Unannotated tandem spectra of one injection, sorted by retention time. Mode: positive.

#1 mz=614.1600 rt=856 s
• (92.1105,6)
• (100.1370,7)
• (145.1158,7)
• (220.2158,5)
• (223.0639,73)
• (224.0635,17)
• (225.0564,31)
• (257.8630,6)
• (281.0515,47)
• (282.0512,19)
• (283.0490,39)
• (285.0095,10)
• (297.0822,7)
• (299.0608,45)
• (300.0627,10)
• (301.0595,30)
• (301.8678,5)
• (324.7264,7)
• (335.1825,6)
• (347.1762,6)
• (355.0706,50)
• (356.0709,21)
• (357.0676,100)
• (363.7780,5)
• (380.2094,6)
• (409.3009,6)
• (447.8725,5)
• (550.6557,5)

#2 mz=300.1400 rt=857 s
• (100.0954,10)
• (106.0261,6)
• (142.1083,14)
• (155.9683,6)
• (164.9615,11)
• (168.0560,21)
• (171.0423,6)
• (200.7826,7)
• (210.7956,6)
• (212.1035,5)
• (223.0915,6)
• (226.2148,6)
• (227.1261,11)
• (230.1705,11)
• (239.9648,9)
• (247.0941,4)
• (254.1801,23)
• (255.0898,11)
• (256.1103,7)
• (257.2344,8)
• (258.1975,9)
• (258.9850,7)
• (259.7544,8)
• (265.1094,10)
• (268.0611,6)
• (282.1146,75)
• (283.0699,100)
• (283.9196,19)

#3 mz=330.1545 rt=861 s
• (111.1009,4)
• (138.0215,4)
• (141.0334,6)
• (145.0088,21)
• (169.0095,5)
• (179.1584,3)
• (182.9493,7)
• (186.0560,48)
• (187.1028,5)
• (197.0190,7)
• (205.9676,4)
• (207.0854,100)
• (245.2318,7)
• (252.1240,3)
• (253.2394,4)
• (255.1035,14)
• (256.2888,8)
• (258.3065,5)
• (267.1797,3)
• (268.2866,27)
• (270.2385,11)
• (271.1628,11)
• (272.2194,14)
• (295.2385,6)
• (302.8811,14)
• (312.3593,25)
• (313.3113,27)
• (315.3075,5)

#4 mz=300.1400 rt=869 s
• (106.0739,9)
• (127.0417,5)
• (128.0369,5)
• (154.0202,5)
• (165.0852,4)
• (168.0898,15)
• (182.1837,6)
• (209.0231,2)
• (223.0418,8)
• (225.9514,7)
• (240.9793,21)
• (242.0714,7)
• (254.2501,7)
• (258.1764,2)
• (259.0780,10)
• (264.2968,14)
• (277.9983,6)
• (280.3170,5)
• (282.1206,82)
• (283.1503,100)

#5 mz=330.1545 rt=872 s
• (123.0588,2)
• (145.1220,7)
• (146.0485,3)
• (183.0839,2)
• (186.0551,62)
• (187.1030,6)
• (196.1870,2)
• (205.8745,3)
• (207.0703,100)
• (213.1392,6)
• (232.9892,3)
• (250.2032,4)
• (253.0625,4)
• (254.2074,6)
• (258.1608,8)
• (262.0915,4)
• (268.3294,32)
• (269.2594,24)
• (271.1565,4)
• (272.1466,19)
• (273.0190,3)
• (274.2141,4)
• (295.1643,3)
• (302.8162,6)
• (311.3005,5)
• (312.3730,37)
• (313.2928,20)
• (320.9392,5)

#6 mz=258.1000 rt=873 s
• (81.0815,3)
• (106.0693,6)
• (112.1258,3)
• (123.0315,5)
• (137.1241,3)
• (158.0934,4)
• (162.0712,2)
• (173.8092,2)
• (186.0468,7)
• (189.9548,21)
• (198.1425,14)
• (198.9438,46)
• (199.9823,11)
• (212.0611,10)
• (215.2717,4)
• (216.1166,7)
• (216.9297,7)
• (223.2080,7)
• (225.2006,2)
• (226.0870,4)
• (229.1617,12)
• (230.9946,9)
• (240.1585,52)
• (241.1140,100)

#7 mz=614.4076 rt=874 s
• (280.9696,7)
• (283.0571,5)
• (299.0674,5)
• (415.1530,21)
• (525.5873,4)
• (554.2908,6)
• (556.2904,5)
• (579.3796,10)
• (584.3430,13)
• (585.3860,7)
• (596.3400,40)
• (597.3234,100)

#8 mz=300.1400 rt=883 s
• (84.9920,7)
• (101.0286,6)
• (132.0350,6)
• (137.0744,14)
• (139.0696,8)
• (153.1568,8)
• (154.1175,14)
• (161.0902,9)
• (166.1016,11)
• (168.1723,5)
• (169.9117,11)
• (170.9386,5)
• (172.9698,17)
• (200.0993,8)
• (216.0777,7)
• (218.8943,11)
• (223.1636,12)
• (225.1221,9)
• (236.2329,8)
• (239.8521,30)
• (243.2410,8)
• (252.0525,20)
• (257.9344,14)
• (259.1410,14)
• (272.1339,8)
• (282.3123,100)
• (283.2860,84)
• (288.2371,6)

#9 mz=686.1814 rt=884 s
• (149.0443,2)
• (207.0316,3)
• (223.0638,22)
• (225.0429,9)
• (266.9986,10)
• (281.0510,26)
• (285.0097,20)
• (297.0821,2)
• (299.0612,19)
• (341.0179,10)
• (355.0699,100)
• (359.0285,8)
• (371.0997,4)
• (429.0883,8)
• (668.4370,5)

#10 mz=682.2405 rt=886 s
• (206.9678,11)
• (225.0802,22)
• (277.0417,59)
• (295.2447,16)
• (355.1674,69)
• (371.0515,82)
• (429.1764,10)
• (443.5050,12)
• (445.1563,36)
• (491.0091,10)
• (547.2352,14)
• (551.8016,12)
• (570.4839,16)
• (573.1303,19)
• (576.3029,18)
• (577.0722,27)
• (594.6179,12)
• (597.1654,27)
• (622.5094,14)
• (624.3545,23)
• (626.3911,58)
• (635.5669,11)
• (646.1428,35)
• (647.2026,100)
• (663.6481,15)
• (664.5673,55)
• (665.4410,30)
• (673.4241,35)

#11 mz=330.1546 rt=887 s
• (124.1307,5)
• (137.0767,5)
• (139.0782,6)
• (143.0212,4)
• (144.9828,8)
• (155.1419,4)
• (168.9398,5)
• (183.0447,5)
• (185.9773,48)
• (187.0441,6)
• (201.1401,4)
• (207.0900,100)
• (255.1407,6)
• (258.1549,9)
• (261.7891,4)
• (268.1783,35)
• (269.2178,13)
• (270.1904,8)
• (271.2506,5)
• (272.2319,11)
• (288.9925,4)
• (289.8663,6)
• (294.1827,4)
• (295.1204,6)
• (298.2970,4)
• (302.9565,13)
• (312.0457,25)
• (313.2012,47)

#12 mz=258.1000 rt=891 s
• (58.0728,9)
• (128.9285,3)
• (148.0636,2)
• (155.1620,3)
• (170.1071,4)
• (177.1221,7)
• (181.0703,7)
• (183.0386,3)
• (184.0673,3)
• (185.0922,3)
• (186.2000,3)
• (187.1460,3)
• (189.9153,26)
• (192.0737,2)
• (197.1709,8)
• (199.0937,85)
• (200.1308,12)
• (201.2496,3)
• (212.1685,6)
• (213.2593,10)
• (216.1620,3)
• (222.1201,10)
• (223.0999,11)
• (224.8781,3)
• (233.9311,3)
• (239.2582,9)
• (240.2004,32)
• (241.1407,100)

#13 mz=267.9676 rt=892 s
• (104.0627,8)
• (104.9836,10)
• (123.0617,11)
• (136.1610,16)
• (140.0059,17)
• (141.1302,13)
• (146.0613,16)
• (152.0748,8)
• (153.0649,20)
• (162.0338,15)
• (166.1808,9)
• (167.0649,20)
• (170.0010,9)
• (176.1319,81)
• (178.1541,33)
• (185.0963,11)
• (208.1958,33)
• (209.1463,23)
• (209.9861,15)
• (211.0086,18)
• (221.1747,11)
• (232.1540,17)
• (239.1703,12)
• (240.1792,20)
• (243.9971,10)
• (249.2484,53)
• (250.1483,100)
• (251.1418,48)

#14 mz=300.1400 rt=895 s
• (81.0394,3)
• (134.0256,3)
• (156.1106,5)
• (165.0671,7)
• (168.1945,7)
• (182.0891,3)
• (183.1050,2)
• (187.1192,7)
• (188.2287,6)
• (201.1729,2)
• (209.2050,3)
• (214.1901,4)
• (236.0682,4)
• (237.1802,6)
• (240.1136,14)
• (241.0581,24)
• (241.9392,2)
• (251.1795,10)
• (256.0299,3)
• (259.9443,8)
• (263.9930,11)
• (268.2951,3)
• (272.1891,14)
• (282.2153,59)
• (283.1421,100)

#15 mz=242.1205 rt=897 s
• (88.0446,3)
• (121.1361,4)
• (130.9695,6)
• (139.0798,4)
• (140.1267,3)
• (142.0093,5)
• (145.0327,2)
• (158.8030,5)
• (169.0481,6)
• (169.9220,3)
• (181.9961,67)
• (183.0416,7)
• (185.1506,7)
• (186.2094,7)
• (196.0911,8)
• (197.1322,5)
• (197.9971,3)
• (199.0188,3)
• (199.9104,3)
• (202.0483,3)
• (205.0933,10)
• (206.1579,8)
• (214.0384,3)
• (214.9022,4)
• (223.1840,8)
• (224.0092,100)
• (225.0225,41)

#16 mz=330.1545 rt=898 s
• (137.0290,5)
• (145.0087,11)
• (164.9939,6)
• (171.0939,3)
• (183.1195,3)
• (185.9789,38)
• (188.1845,4)
• (197.2514,5)
• (207.0605,100)
• (209.1087,5)
• (225.1113,3)
• (227.1506,3)
• (240.9140,3)
• (245.1436,6)
• (252.0163,4)
• (258.1097,7)
• (267.2040,3)
• (268.3202,25)
• (269.2722,9)
• (270.2361,6)
• (271.1207,4)
• (272.1730,5)
• (284.0944,4)
• (295.1185,3)
• (302.8444,11)
• (311.2595,8)
• (312.3205,15)
• (313.1569,20)

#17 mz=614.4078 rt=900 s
• (280.9632,5)
• (415.1942,24)
• (529.1949,5)
• (554.0140,5)
• (556.5490,5)
• (572.3927,7)
• (579.4437,6)
• (584.3362,13)
• (585.4363,13)
• (596.2503,35)
• (597.3265,100)
• (598.3765,5)

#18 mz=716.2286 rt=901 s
• (147.0653,3)
• (149.0451,10)
• (163.0608,3)
• (207.0319,3)
• (221.0847,4)
• (223.0640,15)
• (225.0428,9)
• (237.0795,67)
• (266.9991,10)
• (281.0512,25)
• (285.0097,25)
• (297.0829,4)
• (299.0619,17)
• (341.0178,40)
• (355.0699,100)
• (359.0289,30)
• (371.1006,5)
• (415.0347,3)
• (429.0879,15)

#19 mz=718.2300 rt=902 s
• (149.0442,18)
• (209.9052,10)
• (223.0638,13)
• (225.0439,11)
• (237.0792,84)
• (238.0809,23)
• (239.0760,38)
• (267.0006,10)
• (268.9972,8)
• (281.0514,30)
• (282.0471,11)
• (283.0505,15)
• (285.0096,25)
• (286.0096,7)
• (287.0056,12)
• (299.0616,16)
• (300.0634,10)
• (301.0602,10)
• (341.0184,34)
• (342.0190,26)
• (343.0161,36)
• (355.0699,100)
• (356.0705,47)
• (357.0682,98)
• (359.0290,25)
• (360.0301,19)
• (361.0262,28)
• (431.0868,24)

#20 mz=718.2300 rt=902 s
• (267.1722,3)
• (281.2624,5)
• (283.1781,3)
• (297.0879,5)
• (299.2314,5)
• (340.9664,4)
• (341.9783,4)
• (343.1807,5)
• (355.0424,17)
• (356.2122,10)
• (357.1398,16)
• (371.0922,9)
• (372.2265,8)
• (373.1304,18)
• (429.1878,44)
• (430.1035,36)
• (431.0683,100)
• (445.1569,23)
• (446.1586,15)
• (447.1066,38)
• (521.1969,4)
• (652.9116,12)
• (667.9719,11)
• (669.1520,64)
• (681.9446,4)
• (683.2035,63)
• (699.5530,5)
• (700.7312,3)

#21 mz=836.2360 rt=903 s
• (265.0308,2)
• (267.0087,10)
• (281.0740,26)
• (285.0373,2)
• (297.0617,4)
• (299.1605,4)
• (325.0190,3)
• (338.9984,2)
• (341.1052,10)
• (355.0163,100)
• (371.1188,11)
• (429.0302,40)
• (445.0930,10)
• (501.8152,3)
• (503.0703,27)
• (519.2783,2)
• (577.0353,16)
• (750.9429,4)
• (775.7535,3)
• (776.4049,2)
• (777.5593,3)
• (799.3025,8)
• (800.3829,7)
• (801.1472,9)
• (807.3747,2)
• (818.0157,6)
• (818.6700,14)
• (819.7642,2)

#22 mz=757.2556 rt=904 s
• (297.6868,18)
• (321.2382,17)
• (381.3583,20)
• (445.3467,22)
• (467.0796,18)
• (501.3567,24)
• (505.3027,40)
• (529.3213,18)
• (572.7982,17)
• (584.4798,23)
• (599.0080,28)
• (599.7709,20)
• (627.4302,25)
• (666.6827,25)
• (668.6467,26)
• (669.6864,35)
• (671.6628,44)
• (683.4164,20)
• (696.9839,52)
• (697.7711,76)
• (698.9745,74)
• (714.8208,35)
• (721.5253,23)
• (727.4245,21)
• (729.5912,27)
• (738.6107,57)
• (739.6537,100)
• (740.6138,25)

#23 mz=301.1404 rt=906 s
• (80.9544,2)
• (113.0229,5)
• (121.0852,3)
• (126.0392,3)
• (137.1444,4)
• (161.1616,4)
• (162.8606,4)
• (173.0988,5)
• (197.0195,6)
• (199.1243,12)
• (215.0283,10)
• (216.2614,4)
• (219.0060,4)
• (222.9858,4)
• (225.0555,10)
• (227.1271,4)
• (233.1311,5)
• (240.1626,100)
• (241.1767,32)
• (245.2088,7)
• (255.1844,5)
• (259.0353,5)
• (260.0131,9)
• (266.1539,3)
• (269.0722,9)
• (273.1644,4)
• (283.1720,62)
• (284.2307,5)

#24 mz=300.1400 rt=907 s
• (97.9321,10)
• (112.0487,3)
• (170.1644,16)
• (198.2315,8)
• (199.0119,7)
• (205.2089,10)
• (207.2344,9)
• (215.0423,6)
• (245.2648,20)
• (254.1993,5)
• (255.1639,4)
• (256.2777,7)
• (282.3327,74)
• (283.2497,100)

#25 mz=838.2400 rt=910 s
• (223.1665,14)
• (269.1656,13)
• (281.0777,62)
• (283.1412,11)
• (343.0967,15)
• (355.1480,100)
• (356.1523,69)
• (357.1129,83)
• (373.1390,33)
• (429.1892,27)
• (430.2547,24)
• (431.1653,37)
• (447.0792,12)
• (503.2681,20)
• (505.0514,70)
• (579.1735,24)
• (612.4724,22)
• (691.3697,33)
• (753.1622,20)
• (753.8329,15)
• (761.6300,19)
• (775.6603,16)
• (778.6324,12)
• (791.7601,18)
• (801.3383,22)
• (802.6142,15)
• (819.5560,46)
• (820.6429,43)

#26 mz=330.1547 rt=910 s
• (145.1044,13)
• (186.0582,21)
• (207.1242,1)
• (258.0978,2)
• (330.1555,100)

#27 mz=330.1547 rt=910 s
• (97.0230,4)
• (124.0089,5)
• (126.1021,4)
• (135.0733,6)
• (145.1366,12)
• (165.1445,10)
• (180.9693,5)
• (185.9524,44)
• (188.0587,6)
• (197.0636,8)
• (207.0742,100)
• (212.9123,8)
• (256.1543,4)
• (257.0756,4)
• (266.9887,6)
• (268.2803,39)
• (270.3277,8)
• (271.0803,6)
• (272.1409,13)
• (289.0348,6)
• (295.0536,6)
• (301.0396,5)
• (302.6843,15)
• (311.0734,15)
• (312.3679,36)
• (313.2108,43)
• (321.3514,7)
• (330.1543,15)

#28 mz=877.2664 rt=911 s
• (133.0857,100)
• (167.1702,52)
• (244.9567,50)
• (342.2689,41)
• (342.2807,41)
• (346.1636,56)
• (517.4568,44)
• (538.9016,57)
• (539.5693,57)
• (544.6301,47)
• (667.8607,51)

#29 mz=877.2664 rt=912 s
• (223.1835,9)
• (314.1989,13)
• (547.5984,16)
• (561.3875,14)
• (617.6251,10)
• (630.6678,14)
• (635.4855,9)
• (648.6913,11)
• (673.6412,15)
• (741.1028,10)
• (759.6574,10)
• (761.4943,11)
• (781.7471,9)
• (792.3420,19)
• (797.6173,10)
• (801.0292,10)
• (816.6715,30)
• (817.6528,10)
• (831.9816,11)
• (834.6007,12)
• (841.4901,21)
• (843.4536,10)
• (850.3325,12)
• (858.8615,38)
• (859.7230,100)
• (860.6302,54)
• (866.1624,9)
• (869.5774,9)

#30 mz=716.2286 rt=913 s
• (113.0064,9)
• (133.0850,10)
• (145.0969,9)
• (145.1037,9)
• (162.2085,8)
• (223.0656,11)
• (225.0391,8)
• (237.0797,40)
• (242.0343,9)
• (265.8423,9)
• (281.0516,25)
• (285.0111,14)
• (299.0601,16)
• (341.0191,31)
• (355.0698,100)
• (357.1436,11)
• (359.0301,27)
• (377.9704,8)
• (429.0873,21)
• (467.9005,8)
• (538.9517,10)
• (572.3492,9)
• (599.7849,9)
• (608.8854,10)
• (627.5565,12)
• (639.4922,11)
• (674.3738,12)
• (677.5495,8)

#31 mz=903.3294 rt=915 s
• (267.9771,36)
• (342.8178,75)
• (344.1887,91)
• (346.1172,37)
• (356.1674,35)
• (417.0759,31)
• (418.1069,71)
• (419.0637,92)
• (448.2443,30)
• (491.1310,33)
• (492.0950,50)
• (493.1160,84)
• (494.1448,43)
• (566.1626,47)
• (567.0784,100)
• (568.2382,44)
• (601.4730,31)
• (637.4654,41)
• (751.4183,28)
• (814.1769,28)
• (818.4860,30)
• (843.6857,41)
• (859.2396,35)
• (867.2749,44)
• (880.1851,34)
• (884.5063,69)
• (885.7172,85)
• (886.5099,53)

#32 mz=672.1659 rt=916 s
• (133.0864,2)
• (147.0647,3)
• (149.0449,10)
• (207.0318,7)
• (209.0097,2)
• (209.0475,2)
• (221.0843,6)
• (223.0638,62)
• (225.0430,29)
• (266.9989,13)
• (281.0514,66)
• (285.0099,27)
• (297.0830,2)
• (299.0617,53)
• (326.9672,8)
• (341.0188,19)
• (344.9763,9)
• (355.0700,100)
• (359.0288,18)
• (371.1032,2)
• (415.0383,12)
• (429.0858,2)
• (460.9543,11)
• (597.4748,2)
• (625.4302,3)

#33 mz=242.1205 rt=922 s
• (56.9979,6)
• (80.9974,5)
• (109.0913,13)
• (115.1126,4)
• (127.0364,7)
• (136.1018,5)
• (139.9980,6)
• (141.9713,4)
• (155.1628,3)
• (164.0618,6)
• (168.0875,5)
• (169.0094,5)
• (179.1462,5)
• (182.0140,100)
• (183.0369,27)
• (196.1815,14)
• (197.2289,15)
• (198.9155,12)
• (200.2186,14)
• (200.9630,9)
• (206.1944,14)
• (207.1598,12)
• (214.0555,13)
• (214.8472,8)
• (219.1159,6)
• (223.0085,29)
• (224.1717,71)
• (225.1694,42)

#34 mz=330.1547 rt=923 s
• (123.1525,3)
• (123.9500,4)
• (137.1506,4)
• (145.0704,10)
• (155.0046,4)
• (183.0706,7)
• (186.0220,31)
• (187.1823,11)
• (198.2014,4)
• (201.0988,4)
• (207.0455,100)
• (239.2844,5)
• (252.2732,5)
• (253.1442,6)
• (254.0685,3)
• (255.1597,9)
• (258.1432,6)
• (268.2758,26)
• (269.1751,10)
• (270.1725,5)
• (271.1945,7)
• (295.2545,5)
• (297.0825,3)
• (299.1646,4)
• (302.8759,6)
• (311.1326,11)
• (312.2094,25)
• (313.2124,35)

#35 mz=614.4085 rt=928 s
• (355.1965,7)
• (415.3614,28)
• (554.1427,7)
• (579.4407,11)
• (584.4174,8)
• (585.3972,7)
• (595.8984,11)
• (596.5222,27)
• (597.4427,100)

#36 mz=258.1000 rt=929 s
• (89.0363,5)
• (91.1135,3)
• (127.0902,2)
• (137.1246,4)
• (155.0717,6)
• (158.0173,2)
• (171.0950,4)
• (173.9269,2)
• (189.9376,13)
• (195.2038,6)
• (197.1022,2)
• (198.1018,22)
• (199.1486,48)
• (202.0341,8)
• (211.2043,2)
• (223.0961,13)
• (230.2394,13)
• (234.0986,4)
• (241.2036,100)

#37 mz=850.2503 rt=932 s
• (120.0705,3)
• (149.0448,16)
• (163.1606,4)
• (190.8493,4)
• (212.2130,3)
• (221.0236,4)
• (221.0857,7)
• (223.0642,14)
• (225.0434,12)
• (266.9995,15)
• (281.0512,31)
• (285.0103,29)
• (299.0622,24)
• (311.8939,4)
• (341.0180,36)
• (346.6828,4)
• (346.8530,4)
• (355.0705,100)
• (359.0290,26)
• (429.0889,7)
• (459.1530,4)
• (524.6038,4)
• (633.1713,4)
• (638.2368,4)
• (707.1823,4)
• (844.9521,4)

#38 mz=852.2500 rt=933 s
• (266.9533,6)
• (281.0379,13)
• (282.0553,7)
• (283.1013,5)
• (299.1092,4)
• (341.1248,7)
• (342.9947,5)
• (355.0644,41)
• (356.0678,26)
• (357.0540,39)
• (371.1596,13)
• (372.1772,5)
• (373.1398,10)
• (429.0901,7)
• (430.1565,7)
• (431.0116,12)
• (445.0755,10)
• (446.1306,8)
• (447.0832,14)
• (503.1111,8)
• (504.1302,8)
• (505.1544,11)
• (521.1399,3)
• (578.1916,5)
• (579.1696,6)
• (814.8778,4)
• (815.9094,12)
• (817.0665,100)

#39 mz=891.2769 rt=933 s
• (201.1155,35)
• (235.1606,54)
• (326.0080,51)
• (371.1235,29)
• (372.9597,39)
• (462.3353,32)
• (505.3893,31)
• (545.3656,44)
• (653.3198,40)
• (669.2336,42)
• (693.0327,35)
• (700.3019,31)
• (754.4910,70)
• (758.0295,47)
• (761.6863,28)
• (778.5563,36)
• (805.5092,88)
• (806.1867,74)
• (828.1182,28)
• (830.9076,58)
• (831.6818,100)
• (844.6782,31)
• (846.3541,37)
• (855.6277,39)
• (859.4243,46)
• (862.5422,39)
• (872.9089,96)
• (873.9291,91)

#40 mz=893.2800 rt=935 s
• (445.1203,53)
• (447.0059,64)
• (489.0093,33)
• (519.0708,22)
• (568.1272,100)
• (580.3264,19)
• (679.6736,10)
• (734.9354,48)

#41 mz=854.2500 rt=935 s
• (281.1359,6)
• (282.0811,8)
• (283.0847,10)
• (341.2026,5)
• (355.0867,27)
• (356.0651,28)
• (357.0724,54)
• (358.0657,23)
• (359.0936,12)
• (371.1335,8)
• (372.2354,11)
• (373.2403,10)
• (374.2462,6)
• (429.2637,8)
• (431.1346,11)
• (432.1508,8)
• (433.1277,7)
• (446.5066,12)
• (447.2173,16)
• (503.2560,7)
• (505.1719,16)
• (506.1458,6)
• (507.1562,5)
• (579.0820,10)
• (802.9561,5)
• (817.1461,5)
• (818.4843,31)
• (819.1946,100)

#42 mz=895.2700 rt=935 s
• (224.2300,24)
• (309.1912,31)
• (340.9017,76)
• (416.0236,17)
• (429.0555,28)
• (430.0186,54)
• (450.9119,25)
• (506.3240,23)
• (509.4037,20)
• (523.0640,28)
• (563.6319,19)
• (577.4626,24)
• (583.0225,27)
• (656.1010,42)
• (660.8919,32)
• (693.7167,17)
• (736.6390,20)
• (748.1347,56)
• (761.1180,27)
• (765.5010,64)
• (810.1126,14)
• (836.3874,18)
• (848.7499,48)
• (862.7981,21)
• (870.9172,23)
• (877.3816,54)
• (879.1893,100)
• (880.1346,79)

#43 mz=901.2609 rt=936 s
• (281.0843,28)
• (287.2677,15)
• (355.0428,14)
• (455.0626,13)
• (475.3304,15)
• (529.1016,12)
• (553.3831,11)
• (628.7381,18)
• (668.6565,12)
• (694.7387,10)
• (715.4828,23)
• (745.6385,11)
• (752.7435,14)
• (765.3822,23)
• (801.6536,12)
• (815.2735,15)
• (816.2101,17)
• (818.3941,13)
• (827.4615,13)
• (838.7883,19)
• (841.2487,24)
• (842.3580,20)
• (856.1402,15)
• (874.1289,16)
• (882.7538,59)
• (883.5118,100)
• (885.1207,61)
• (886.0143,19)

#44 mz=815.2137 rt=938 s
• (299.0499,12)
• (311.1580,16)
• (319.1881,7)
• (341.0873,6)
• (355.0386,51)
• (429.1918,6)
• (472.2551,6)
• (486.4868,9)
• (541.3128,14)
• (554.2660,8)
• (643.6066,6)
• (673.3029,9)
• (681.5617,18)
• (700.4685,8)
• (701.6221,7)
• (717.5820,18)
• (719.0644,6)
• (727.5428,8)
• (729.4456,8)
• (738.4955,21)
• (752.4290,9)
• (753.4688,6)
• (755.5309,7)
• (756.9921,17)
• (757.6128,10)
• (768.6041,6)
• (796.4052,100)
• (797.5976,60)

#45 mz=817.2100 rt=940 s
• (253.1490,15)
• (281.0392,5)
• (319.3932,3)
• (341.2840,6)
• (355.1080,5)
• (374.2742,4)
• (461.2925,8)
• (565.2820,4)
• (596.6131,13)
• (624.6284,7)
• (645.6368,9)
• (659.7059,9)
• (689.1216,18)
• (713.8455,11)
• (720.7728,16)
• (728.5812,5)
• (749.3716,3)
• (757.7429,6)
• (769.0214,13)
• (782.1180,100)
• (798.9844,11)
• (799.7373,68)
• (800.9379,35)

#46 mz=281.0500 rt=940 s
• (68.9194,9)
• (105.0059,10)
• (121.0766,4)
• (123.0645,16)
• (136.0249,7)
• (143.9195,11)
• (149.1157,8)
• (150.0557,19)
• (151.0706,14)
• (155.0017,7)
• (159.1416,6)
• (161.1946,7)
• (165.0530,24)
• (183.1451,11)
• (193.0154,5)
• (204.9803,22)
• (206.1680,37)
• (206.9649,99)
• (219.2316,19)
• (223.1842,13)
• (224.1852,5)
• (235.1017,19)
• (239.0327,16)
• (245.1728,16)
• (253.1691,5)
• (263.2484,100)
• (264.9182,13)
• (267.0361,15)

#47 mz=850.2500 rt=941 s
• (140.0926,6)
• (149.0446,13)
• (182.0496,5)
• (223.0629,16)
• (225.0429,9)
• (232.9204,5)
• (266.9943,8)
• (281.0527,16)
• (285.0100,21)
• (297.9502,6)
• (299.0613,20)
• (305.1694,5)
• (341.0175,26)
• (345.3195,6)
• (355.0700,100)
• (359.0284,22)
• (429.0898,13)
• (680.3231,7)
• (726.6594,6)
• (805.6104,6)
• (808.1212,5)

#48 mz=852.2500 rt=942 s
• (223.2188,6)
• (267.2036,5)
• (281.0366,13)
• (282.1024,7)
• (283.0421,10)
• (299.0215,7)
• (341.0540,6)
• (342.0306,6)
• (343.1088,5)
• (354.9814,53)
• (356.1010,27)
• (357.0481,37)
• (371.1463,20)
• (372.0883,9)
• (373.1149,10)
• (417.0129,4)
• (429.0133,12)
• (431.0879,12)
• (445.0546,9)
• (447.1464,7)
• (503.2039,11)
• (504.1221,9)
• (505.1671,12)
• (521.2757,7)
• (576.9160,4)
• (579.1535,8)
• (816.0440,14)
• (817.1091,100)

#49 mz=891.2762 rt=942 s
• (343.2523,47)
• (399.2168,43)
• (447.1339,10)
• (479.2256,100)
• (542.2047,46)
• (560.4228,24)
• (594.5475,6)
• (667.0605,5)
• (669.0085,57)
• (706.2828,52)
• (733.8516,26)

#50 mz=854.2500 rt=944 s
• (269.0762,3)
• (281.9561,5)
• (283.0054,4)
• (341.0461,4)
• (342.9838,5)
• (355.0217,12)
• (356.0361,18)
• (357.0160,33)
• (358.0780,13)
• (359.1288,13)
• (371.0653,6)
• (371.9408,4)
• (373.0424,15)
• (373.9730,7)
• (375.0381,3)
• (430.1558,4)
• (431.0376,13)
• (445.0547,4)
• (447.0772,7)
• (448.1069,6)
• (449.1011,5)
• (504.9882,7)
• (506.1156,6)
• (507.1426,5)
• (579.1160,5)
• (581.0844,6)
• (817.5726,6)
• (819.0416,100)

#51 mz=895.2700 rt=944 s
• (250.9297,22)
• (340.8256,9)
• (355.2429,52)
• (449.0703,7)
• (450.2028,16)
• (450.9880,11)
• (546.4496,29)
• (610.1274,26)
• (673.0693,72)
• (699.7002,15)
• (748.5291,25)
• (835.0468,12)
• (851.6802,11)
• (861.1797,21)
• (876.6343,28)
• (878.9951,100)
• (880.2301,49)

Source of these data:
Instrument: LTQ Velos ETD
Study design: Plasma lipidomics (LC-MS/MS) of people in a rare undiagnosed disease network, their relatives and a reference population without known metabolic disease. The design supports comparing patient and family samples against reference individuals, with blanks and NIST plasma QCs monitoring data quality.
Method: LC-MS/MS lipidomics positive mode
Run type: blank
Study: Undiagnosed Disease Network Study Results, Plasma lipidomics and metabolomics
